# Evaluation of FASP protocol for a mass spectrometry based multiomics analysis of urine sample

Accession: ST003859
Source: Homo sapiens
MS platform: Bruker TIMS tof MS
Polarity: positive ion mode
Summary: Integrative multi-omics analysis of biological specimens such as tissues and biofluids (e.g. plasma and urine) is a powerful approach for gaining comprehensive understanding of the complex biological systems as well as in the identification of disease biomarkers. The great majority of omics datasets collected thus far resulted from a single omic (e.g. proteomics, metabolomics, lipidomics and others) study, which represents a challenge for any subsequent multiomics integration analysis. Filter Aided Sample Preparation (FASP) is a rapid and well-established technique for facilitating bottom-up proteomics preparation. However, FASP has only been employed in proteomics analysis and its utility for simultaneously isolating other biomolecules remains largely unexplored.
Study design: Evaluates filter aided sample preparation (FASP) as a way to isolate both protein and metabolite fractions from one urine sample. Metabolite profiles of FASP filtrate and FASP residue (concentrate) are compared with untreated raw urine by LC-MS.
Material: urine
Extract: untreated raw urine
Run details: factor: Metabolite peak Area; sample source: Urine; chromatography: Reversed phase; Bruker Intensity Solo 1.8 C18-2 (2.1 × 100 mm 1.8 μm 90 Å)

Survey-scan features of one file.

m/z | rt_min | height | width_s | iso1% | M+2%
470.214 | 7.15 | 4.7e3 | 4 | 22 | -
297.141 | 7.15 | 3.7e3 | 9 | - | -
371.092 | 7.15 | 2.8e3 | 6 | 23 | -
379.206 | 7.15 | 4.4e3 | 5 | 30 | -
191.115 | 7.15 | 3.9e3 | 6 | - | -
193.083 | 7.15 | 3.8e3 | 8 | - | -
192.099 | 7.15 | 3.2e3 | 6 | - | -
516.201 | 7.15 | 3.0e3 | 7 | 47 | -
261.121 | 7.15 | 2.6e3 | 5 | - | -
396.163 | 7.15 | 1.9e3 | 4 | - | -
197.125 | 7.16 | 4.5e3 | 5 | - | -
195.062 | 7.16 | 3.3e3 | 7 | - | -
318.177 | 7.16 | 2.5e3 | 5 | - | -
419.196 | 7.16 | 2.4e3 | 6 | - | -
255.076 | 7.16 | 2.2e3 | 9 | - | -
514.258 | 7.16 | 2.2e3 | 4 | - | -
132.100 | 7.16 | 2.1e3 | 4 | - | -
134.094 | 7.16 | 1.9e3 | 6 | - | -
301.081 | 7.17 | 5.8e3 | 7 | - | -
202.141 | 7.17 | 2.1e3 | 7 | - | -
259.071 | 7.17 | 2.0e3 | 8 | - | -
270.167 | 7.18 | 1.8e3 | 4 | - | -
89.037 | 7.19 | 4.8e3 | 7 | - | -
372.233 | 7.19 | 3.1e3 | 5 | - | -
61.007 | 7.19 | 2.4e3 | 7 | - | -
637.324 | 7.19 | 2.4e3 | 6 | 48 | -
461.295 | 7.19 | 2.2e3 | 4 | 37 | -
369.113 | 7.19 | 1.9e3 | 6 | - | -
209.151 | 7.20 | 3.4e3 | 6 | - | -
63.022 | 7.20 | 3.2e3 | 7 | - | -
391.094 | 7.20 | 2.8e3 | 8 | 29 | -
294.166 | 7.20 | 2.7e3 | 5 | - | -
237.071 | 7.20 | 2.1e3 | 9 | - | -
490.279 | 7.20 | 2.0e3 | 6 | - | -
427.188 | 7.20 | 2.0e3 | 7 | 39 | -
277.150 | 7.20 | 1.9e3 | 9 | - | -
137.058 | 7.20 | 1.9e3 | 8 | - | -
227.161 | 7.21 | 4.0e3 | 7 | 18 | -
425.172 | 7.21 | 3.0e3 | 8 | 37 | -
324.103 | 7.21 | 2.0e3 | 11 | - | -
340.207 | 7.21 | 2.0e3 | 7 | - | -
145.026 | 7.22 | 6.4e3 | 7 | - | -
380.176 | 7.22 | 5.9e3 | 5 | 21 | -
197.115 | 7.22 | 3.3e3 | 5 | - | -
247.097 | 7.22 | 3.1e3 | 6 | - | -
183.063 | 7.22 | 2.6e3 | 8 | - | -
165.052 | 7.22 | 1.8e3 | 9 | - | -
274.065 | 7.23 | 9.5e3 | 7 | 18 | -
373.144 | 7.23 | 4.4e3 | 7 | 32 | -
261.129 | 7.23 | 4.3e3 | 5 | - | -
403.190 | 7.23 | 3.9e3 | 7 | 30 | -
369.076 | 7.23 | 3.5e3 | 7 | - | -
62.014 | 7.23 | 2.3e3 | 8 | - | -
215.100 | 7.23 | 2.0e3 | 9 | - | -
149.057 | 7.23 | 1.8e3 | 7 | - | -
260.182 | 7.24 | 8.2e3 | 4 | 13 | -
306.169 | 7.24 | 3.8e3 | 5 | 17 | -
388.228 | 7.24 | 3.8e3 | 5 | 24 | -
183.099 | 7.24 | 2.5e3 | 8 | - | -
520.326 | 7.24 | 2.4e3 | 5 | 27 | -
269.133 | 7.25 | 2.3e3 | 12 | - | -
357.112 | 7.25 | 2.2e3 | 8 | 32 | -
468.144 | 7.26 | 5.7e3 | 6 | 32 | -
284.115 | 7.26 | 3.4e3 | 7 | - | -
207.099 | 7.26 | 2.8e3 | 8 | - | -
383.092 | 7.26 | 1.8e3 | 10 | - | -
302.138 | 7.27 | 5.7e3 | 5 | - | -
285.112 | 7.27 | 2.3e3 | 5 | - | -
218.118 | 7.27 | 2.2e3 | 4 | - | -
195.110 | 7.27 | 2.1e3 | 7 | - | -
287.118 | 7.27 | 2.1e3 | 7 | - | -
462.136 | 7.27 | 1.7e3 | 8 | 35 | -
353.080 | 7.28 | 1.9e3 | 11 | - | -
211.141 | 7.29 | 6.8e3 | 6 | - | -
298.160 | 7.29 | 4.3e3 | 4 | - | -
374.249 | 7.29 | 3.9e3 | 5 | - | -
427.118 | 7.29 | 2.1e3 | 19 | - | -
375.247 | 7.29 | 1.7e3 | 21 | - | -
79.053 | 7.30 | 4.8e3 | 8 | - | -
504.258 | 7.30 | 2.0e3 | 6 | - | -
286.114 | 7.31 | 9.4e3 | 8 | - | -
129.064 | 7.31 | 8.3e3 | 9 | - | -
158.058 | 7.31 | 7.3e3 | 7 | 18 | -
147.074 | 7.31 | 6.7e3 | 9 | 9 | -
182.078 | 7.31 | 4.9e3 | 8 | - | -
204.061 | 7.31 | 3.6e3 | 8 | 14 | -
241.094 | 7.31 | 3.0e3 | 8 | 28 | -
107.047 | 7.31 | 2.9e3 | 8 | - | -
629.224 | 7.31 | 2.4e3 | 6 | 39 | -
290.138 | 7.31 | 2.1e3 | 3 | 26 | -
396.163 | 7.31 | 1.7e3 | 7 | - | -
259.104 | 7.32 | 4.5e3 | 7 | 20 | -
175.084 | 7.32 | 2.6e3 | 7 | - | -
258.120 | 7.32 | 2.5e3 | 11 | - | -
251.181 | 7.33 | 2.5e3 | 6 | - | -
583.188 | 7.33 | 1.9e3 | 5 | - | -
323.069 | 7.33 | 1.8e3 | 8 | - | -
394.138 | 7.33 | 1.8e3 | 6 | - | -
236.088 | 7.34 | 2.4e3 | 9 | - | -
385.154 | 7.34 | 1.8e3 | 8 | - | -
431.091 | 7.35 | 6.7e3 | 7 | 30 | -
366.149 | 7.35 | 3.7e3 | 4 | 34 | -
203.125 | 7.35 | 2.5e3 | 6 | - | -
243.131 | 7.35 | 2.3e3 | 4 | - | -
283.122 | 7.36 | 9.0e3 | 5 | 14 | -
170.042 | 7.36 | 6.1e3 | 7 | - | -
244.115 | 7.36 | 4.7e3 | 7 | 24 | -
239.086 | 7.36 | 3.7e3 | 8 | 23 | -
226.109 | 7.36 | 2.8e3 | 6 | - | -
84.043 | 7.36 | 2.8e3 | 9 | - | -
330.133 | 7.36 | 2.6e3 | 5 | - | -
199.141 | 7.36 | 2.3e3 | 5 | - | -
496.174 | 7.37 | 6.9e3 | 6 | 27 | -
350.082 | 7.37 | 5.5e3 | 9 | - | -
393.135 | 7.37 | 5.2e3 | 5 | - | -
229.116 | 7.37 | 2.2e3 | 5 | - | -
360.208 | 7.38 | 4.9e3 | 5 | 27 | -
405.167 | 7.38 | 2.2e3 | 17 | - | -
333.113 | 7.38 | 2.1e3 | 9 | - | -
362.166 | 7.39 | 8.9e3 | 6 | - | -
167.104 | 7.39 | 4.1e3 | 6 | - | -
441.134 | 7.39 | 3.1e3 | 8 | 29 | -
267.975 | 7.39 | 2.7e3 | 5 | - | -
295.129 | 7.39 | 2.6e3 | 6 | - | -
323.119 | 7.39 | 2.2e3 | 7 | - | -
444.229 | 7.39 | 2.1e3 | 5 | - | -
243.110 | 7.39 | 2.0e3 | 6 | - | -
384.124 | 7.39 | 1.9e3 | 6 | - | -
227.135 | 7.40 | 4.1e3 | 7 | - | -
149.021 | 7.40 | 3.1e3 | 7 | - | -
395.150 | 7.40 | 2.9e3 | 7 | 36 | -
338.191 | 7.40 | 2.7e3 | 5 | - | -
149.094 | 7.40 | 2.5e3 | 8 | - | -
283.004 | 7.40 | 2.0e3 | 5 | - | -
327.154 | 7.41 | 8.3e3 | 7 | 31 | -
328.207 | 7.41 | 8.0e3 | 10 | - | -
209.125 | 7.41 | 6.1e3 | 8 | 13 | -
363.173 | 7.41 | 3.6e3 | 6 | - | -
353.203 | 7.41 | 3.3e3 | 5 | 33 | -
265.977 | 7.41 | 3.3e3 | 5 | - | -
453.179 | 7.41 | 2.9e3 | 6 | - | -
345.165 | 7.41 | 2.7e3 | 6 | - | -
556.231 | 7.41 | 2.7e3 | 6 | 29 | -
539.206 | 7.41 | 2.3e3 | 6 | 47 | -
252.156 | 7.41 | 2.1e3 | 3 | - | -
371.126 | 7.41 | 2.0e3 | 7 | - | -
285.002 | 7.41 | 2.0e3 | 5 | - | -
138.089 | 7.41 | 1.9e3 | 7 | - | -
228.120 | 7.42 | 4.6e3 | 7 | - | -
561.186 | 7.42 | 3.5e3 | 6 | 41 | -
181.131 | 7.42 | 3.0e3 | 8 | - | -
320.072 | 7.42 | 2.0e3 | 8 | - | -
352.207 | 7.43 | 3.3e3 | 5 | - | -
277.150 | 7.43 | 2.5e3 | 6 | - | -
351.064 | 7.43 | 2.0e3 | 8 | - | -
355.096 | 7.43 | 1.8e3 | 17 | - | -
423.192 | 7.44 | 6.0e3 | 6 | 26 | -
216.156 | 7.44 | 3.2e3 | 6 | - | -
65.038 | 7.44 | 2.0e3 | 9 | - | -
157.083 | 7.45 | 2.3e3 | 10 | - | -
166.084 | 7.45 | 1.9e3 | 10 | - | -
237.120 | 7.45 | 1.9e3 | 6 | - | -
301.117 | 7.46 | 4.8e3 | 7 | - | -
196.058 | 7.46 | 4.8e3 | 7 | - | -
523.210 | 7.46 | 3.4e3 | 11 | - | -
255.130 | 7.46 | 3.4e3 | 8 | - | -
121.027 | 7.46 | 3.1e3 | 7 | - | -
256.187 | 7.46 | 2.4e3 | 5 | - | -
331.150 | 7.46 | 2.2e3 | 6 | - | -
195.062 | 7.47 | 4.0e3 | 7 | - | -
371.092 | 7.47 | 3.6e3 | 8 | - | -
238.177 | 7.47 | 2.0e3 | 5 | - | -
360.233 | 7.47 | 2.0e3 | 4 | - | -
391.095 | 7.48 | 3.4e3 | 7 | - | -
70.064 | 7.49 | 4.0e3 | 6 | - | -
61.007 | 7.49 | 2.3e3 | 6 | - | -
221.078 | 7.49 | 2.1e3 | 15 | - | -
406.079 | 7.49 | 1.9e3 | 7 | - | -
118.063 | 7.49 | 1.8e3 | 4 | - | -
298.161 | 7.49 | 1.8e3 | 4 | - | -
361.135 | 7.49 | 7.9e3 | 6 | 20 | -
414.197 | 7.49 | 3.5e3 | 4 | 37 | -
338.082 | 7.49 | 3.0e3 | 8 | - | -
182.079 | 7.49 | 2.7e3 | 6 | - | -
179.068 | 7.49 | 2.4e3 | 8 | - | -
313.139 | 7.49 | 2.2e3 | 8 | - | -
482.160 | 7.49 | 2.2e3 | 7 | - | -
146.058 | 7.49 | 2.0e3 | 8 | - | -
144.042 | 7.49 | 1.8e3 | 11 | - | -
213.109 | 7.50 | 5.2e3 | 5 | - | -
304.153 | 7.50 | 3.4e3 | 6 | 31 | -
243.167 | 7.50 | 2.5e3 | 7 | - | -
76.038 | 7.50 | 2.1e3 | 6 | - | -
225.156 | 7.51 | 6.0e3 | 7 | - | -
281.109 | 7.51 | 5.5e3 | 8 | 23 | -
360.208 | 7.51 | 4.2e3 | 5 | 18 | -
369.113 | 7.51 | 3.2e3 | 7 | - | -
369.147 | 7.51 | 3.1e3 | 9 | 22 | -
170.042 | 7.51 | 2.6e3 | 7 | - | -
468.235 | 7.51 | 2.5e3 | 5 | 37 | -
303.091 | 7.51 | 2.1e3 | 7 | - | -
368.202 | 7.52 | 2.5e3 | 4 | 24 | -
316.150 | 7.52 | 2.2e3 | 8 | - | -
264.083 | 7.52 | 1.9e3 | 8 | - | -
372.233 | 7.53 | 8.3e3 | 5 | 25 | -
612.239 | 7.53 | 2.8e3 | 6 | 42 | -
405.076 | 7.54 | 7.5e3 | 8 | - | -
427.058 | 7.54 | 3.1e3 | 8 | 37 | -
559.268 | 7.54 | 2.1e3 | 6 | 35 | -
167.068 | 7.54 | 1.9e3 | 9 | - | -
241.102 | 7.54 | 1.7e3 | 6 | - | -
358.217 | 7.55 | 5.2e3 | 11 | 26 | -
227.172 | 7.55 | 4.4e3 | 5 | - | -
257.077 | 7.55 | 4.1e3 | 7 | - | -
239.136 | 7.55 | 2.9e3 | 6 | - | -
210.073 | 7.55 | 2.1e3 | 8 | - | -
331.098 | 7.55 | 2.1e3 | 8 | - | -
342.198 | 7.56 | 3.1e3 | 9 | 22 | -
292.114 | 7.56 | 1.8e3 | 8 | - | -
235.094 | 7.56 | 1.7e3 | 26 | - | -
277.114 | 7.57 | 3.9e3 | 7 | - | -
135.042 | 7.57 | 3.5e3 | 8 | - | -
411.121 | 7.57 | 2.3e3 | 6 | - | -
114.064 | 7.57 | 1.8e3 | 13 | - | -
220.134 | 7.57 | 1.8e3 | 5 | - | -
387.121 | 7.58 | 4.6e3 | 8 | 23 | -
46.064 | 7.58 | 3.5e3 | 10 | - | -
205.083 | 7.58 | 3.3e3 | 21 | - | -
383.125 | 7.58 | 3.1e3 | 10 | - | -
62.059 | 7.58 | 3.0e3 | 6 | - | -
335.069 | 7.58 | 2.3e3 | 8 | - | -
189.109 | 7.58 | 1.9e3 | 10 | - | -
354.223 | 7.59 | 2.4e3 | 6 | - | -
237.182 | 7.59 | 2.3e3 | 6 | - | -
314.112 | 7.59 | 1.8e3 | 7 | - | -
120.064 | 7.59 | 1.8e3 | 6 | - | -
350.082 | 7.60 | 7.3e3 | 7 | 21 | -
480.180 | 7.60 | 5.5e3 | 7 | - | -
157.063 | 7.60 | 2.2e3 | 7 | - | -
446.141 | 7.60 | 2.1e3 | 6 | - | -
373.143 | 7.60 | 2.0e3 | 7 | - | -
349.085 | 7.60 | 1.8e3 | 8 | - | -
433.107 | 7.61 | 6.5e3 | 8 | 25 | 9
474.245 | 7.61 | 2.7e3 | 6 | - | -
192.100 | 7.61 | 2.4e3 | 5 | - | -
169.084 | 7.61 | 1.7e3 | 6 | - | -
456.235 | 7.62 | 9.6e3 | 6 | 30 | -
369.233 | 7.62 | 8.4e3 | 5 | 26 | -
441.133 | 7.62 | 3.6e3 | 7 | 28 | -
107.048 | 7.62 | 1.8e3 | 7 | - | -
374.248 | 7.62 | 1.8e3 | 6 | - | -
458.250 | 7.63 | 3.9e3 | 6 | 29 | -
427.188 | 7.63 | 2.0e3 | 6 | 29 | -
481.183 | 7.63 | 1.8e3 | 7 | - | -
238.104 | 7.64 | 3.7e3 | 7 | - | -
199.019 | 7.65 | 7.7e3 | 8 | - | -
231.062 | 7.65 | 7.0e3 | 7 | - | -
413.145 | 7.65 | 6.8e3 | 4 | 42 | -
185.057 | 7.65 | 6.2e3 | 8 | 17 | -
194.063 | 7.65 | 6.1e3 | 7 | - | -
121.063 | 7.65 | 5.4e3 | 7 | - | -
148.058 | 7.65 | 5.4e3 | 7 | - | -
591.161 | 7.65 | 4.9e3 | 7 | 40 | -
248.089 | 7.65 | 4.2e3 | 9 | - | -
84.043 | 7.65 | 4.1e3 | 7 | - | -
305.182 | 7.65 | 4.0e3 | 4 | - | -
237.070 | 7.65 | 4.0e3 | 7 | - | -
173.057 | 7.65 | 3.5e3 | 7 | - | -
91.053 | 7.65 | 3.3e3 | 7 | - | -
175.073 | 7.65 | 3.0e3 | 8 | - | -
220.094 | 7.65 | 2.9e3 | 8 | - | -
159.027 | 7.65 | 2.7e3 | 7 | - | -
338.228 | 7.65 | 2.6e3 | 4 | - | -
318.223 | 7.65 | 2.5e3 | 8 | 32 | -
265.102 | 7.65 | 2.4e3 | 11 | - | -
141.016 | 7.65 | 2.1e3 | 3 | - | -
177.036 | 7.65 | 1.9e3 | 7 | - | -
74.059 | 7.65 | 1.8e3 | 8 | - | -
326.192 | 7.66 | 5.3e3 | 5 | 29 | -
334.088 | 7.66 | 4.6e3 | 11 | 25 | -
175.146 | 7.66 | 4.4e3 | 6 | 13 | -
203.068 | 7.66 | 4.3e3 | 8 | - | -
211.166 | 7.66 | 3.2e3 | 6 | 19 | -
193.156 | 7.66 | 2.9e3 | 6 | - | -
79.053 | 7.66 | 2.4e3 | 10 | - | -
327.103 | 7.66 | 2.4e3 | 5 | - | -
197.078 | 7.66 | 1.8e3 | 16 | - | -
174.053 | 7.67 | 3.9e3 | 7 | - | -
206.077 | 7.67 | 3.2e3 | 9 | - | -
514.257 | 7.67 | 1.9e3 | 7 | - | -
285.181 | 7.68 | 5.8e3 | 7 | - | -
237.182 | 7.68 | 2.5e3 | 6 | - | -
387.196 | 7.68 | 2.4e3 | 7 | - | -
484.178 | 7.68 | 2.0e3 | 7 | - | -
496.175 | 7.69 | 5.2e3 | 7 | - | -
187.130 | 7.70 | 7.4e3 | 6 | - | -
205.141 | 7.70 | 5.7e3 | 6 | 13 | -
363.160 | 7.70 | 3.3e3 | 7 | - | -
345.149 | 7.70 | 3.2e3 | 7 | 28 | -
60.080 | 7.70 | 2.4e3 | 7 | - | -
172.058 | 7.70 | 1.8e3 | 6 | - | -
133.099 | 7.70 | 1.8e3 | 7 | - | -
215.125 | 7.71 | 4.8e3 | 5 | - | -
376.264 | 7.71 | 4.0e3 | 5 | 23 | -
301.140 | 7.71 | 2.1e3 | 7 | - | -
245.125 | 7.72 | 2.9e3 | 6 | 26 | -
404.155 | 7.72 | 2.4e3 | 6 | 33 | -
259.141 | 7.72 | 1.8e3 | 3 | - | -
325.127 | 7.72 | 1.8e3 | 8 | - | -
169.120 | 7.72 | 8.3e3 | 6 | - | -
385.108 | 7.72 | 5.3e3 | 7 | - | -
199.094 | 7.72 | 3.0e3 | 7 | - | -
370.127 | 7.72 | 2.3e3 | 7 | - | -
303.151 | 7.73 | 7.3e3 | 7 | - | -
184.094 | 7.73 | 7.2e3 | 7 | 14 | -
375.083 | 7.73 | 3.0e3 | 8 | - | -
51.022 | 7.73 | 2.6e3 | 10 | - | -
381.170 | 7.73 | 2.5e3 | 6 | - | -
435.247 | 7.73 | 2.4e3 | 9 | - | -
81.069 | 7.74 | 5.9e3 | 8 | - | -
209.078 | 7.74 | 4.9e3 | 7 | 23 | -
109.063 | 7.74 | 3.1e3 | 9 | - | -
111.079 | 7.74 | 2.8e3 | 12 | - | -
183.099 | 7.74 | 2.0e3 | 11 | - | -
353.082 | 7.74 | 2.0e3 | 7 | - | -
105.032 | 7.74 | 1.9e3 | 7 | - | -
53.038 | 7.75 | 3.9e3 | 13 | - | -
211.141 | 7.75 | 3.5e3 | 7 | - | -
225.146 | 7.75 | 2.0e3 | 8 | - | -
480.180 | 7.76 | 4.9e3 | 6 | - | -
395.128 | 7.76 | 4.2e3 | 13 | 30 | -
181.083 | 7.76 | 3.0e3 | 8 | - | -
125.094 | 7.76 | 2.6e3 | 6 | - | -
143.104 | 7.76 | 2.4e3 | 6 | - | -
550.257 | 7.76 | 2.1e3 | 6 | 38 | -
129.064 | 7.77 | 4.5e3 | 7 | - | -
370.217 | 7.77 | 3.6e3 | 5 | 22 | -
163.073 | 7.77 | 1.9e3 | 9 | - | -
431.092 | 7.78 | 6.5e3 | 8 | - | -
397.105 | 7.78 | 5.8e3 | 7 | 22 | -
253.140 | 7.78 | 5.0e3 | 10 | 18 | -
151.073 | 7.78 | 4.0e3 | 9 | - | -
193.083 | 7.78 | 3.7e3 | 10 | - | -
392.150 | 7.78 | 3.0e3 | 7 | 39 | -
469.163 | 7.78 | 1.9e3 | 8 | - | -
456.181 | 7.78 | 1.9e3 | 7 | 41 | -
268.115 | 7.79 | 4.2e3 | 7 | - | -
239.136 | 7.79 | 2.3e3 | 7 | - | -
164.035 | 7.79 | 1.8e3 | 8 | - | -
306.169 | 7.79 | 1.8e3 | 5 | - | -
240.120 | 7.80 | 8.1e3 | 8 | - | -
279.127 | 7.80 | 7.7e3 | 7 | - | -
130.063 | 7.80 | 7.2e3 | 8 | 14 | -
352.098 | 7.80 | 5.7e3 | 9 | 25 | -
147.075 | 7.80 | 4.9e3 | 7 | 14 | -
290.174 | 7.80 | 2.3e3 | 5 | - | -
77.038 | 7.80 | 2.3e3 | 10 | - | -
507.251 | 7.80 | 2.2e3 | 3 | - | -
196.094 | 7.80 | 1.8e3 | 8 | - | -
369.124 | 7.81 | 9.6e3 | 9 | - | -
269.146 | 7.81 | 8.7e3 | 7 | - | -
194.079 | 7.81 | 4.7e3 | 7 | - | -
137.058 | 7.81 | 4.5e3 | 8 | - | -
58.064 | 7.81 | 4.3e3 | 5 | - | -
359.126 | 7.81 | 4.0e3 | 9 | 25 | -
297.144 | 7.81 | 3.6e3 | 7 | 30 | -
315.155 | 7.81 | 3.4e3 | 7 | - | -
316.124 | 7.81 | 3.1e3 | 6 | - | -
340.153 | 7.81 | 2.7e3 | 5 | 36 | -
394.191 | 7.81 | 2.7e3 | 8 | - | -
354.223 | 7.81 | 2.6e3 | 6 | - | -
50.014 | 7.81 | 2.5e3 | 9 | - | -
218.078 | 7.81 | 2.5e3 | 8 | - | -
333.165 | 7.81 | 2.4e3 | 6 | - | -
198.050 | 7.81 | 2.1e3 | 4 | - | -
509.195 | 7.81 | 2.1e3 | 6 | - | -
212.125 | 7.81 | 1.8e3 | 8 | - | -
343.218 | 7.82 | 5.4e3 | 5 | 16 | -
305.107 | 7.82 | 3.8e3 | 8 | 24 | -
342.259 | 7.82 | 3.8e3 | 5 | 24 | -
265.114 | 7.82 | 2.8e3 | 8 | 30 | -
264.122 | 7.82 | 2.1e3 | 12 | - | -
468.199 | 7.82 | 1.8e3 | 6 | - | -
315.118 | 7.83 | 2.8e3 | 8 | - | -
316.208 | 7.83 | 2.6e3 | 6 | 32 | -
182.044 | 7.83 | 1.7e3 | 3 | - | -
83.084 | 7.84 | 7.5e3 | 8 | 14 | -
55.053 | 7.84 | 6.7e3 | 8 | - | -
301.172 | 7.84 | 3.1e3 | 8 | 32 | -
76.038 | 7.84 | 2.9e3 | 5 | - | -
300.086 | 7.84 | 2.4e3 | 8 | - | -
235.130 | 7.84 | 2.2e3 | 11 | - | -
323.153 | 7.84 | 1.7e3 | 13 | - | -
116.069 | 7.85 | 4.6e3 | 8 | 15 | -
358.218 | 7.85 | 4.1e3 | 4 | 20 | -
251.125 | 7.85 | 2.9e3 | 8 | - | -
352.156 | 7.85 | 2.5e3 | 5 | - | -
350.155 | 7.86 | 7.2e3 | 5 | - | -
299.124 | 7.86 | 2.4e3 | 8 | - | -
449.226 | 7.87 | 6.8e3 | 5 | 27 | -
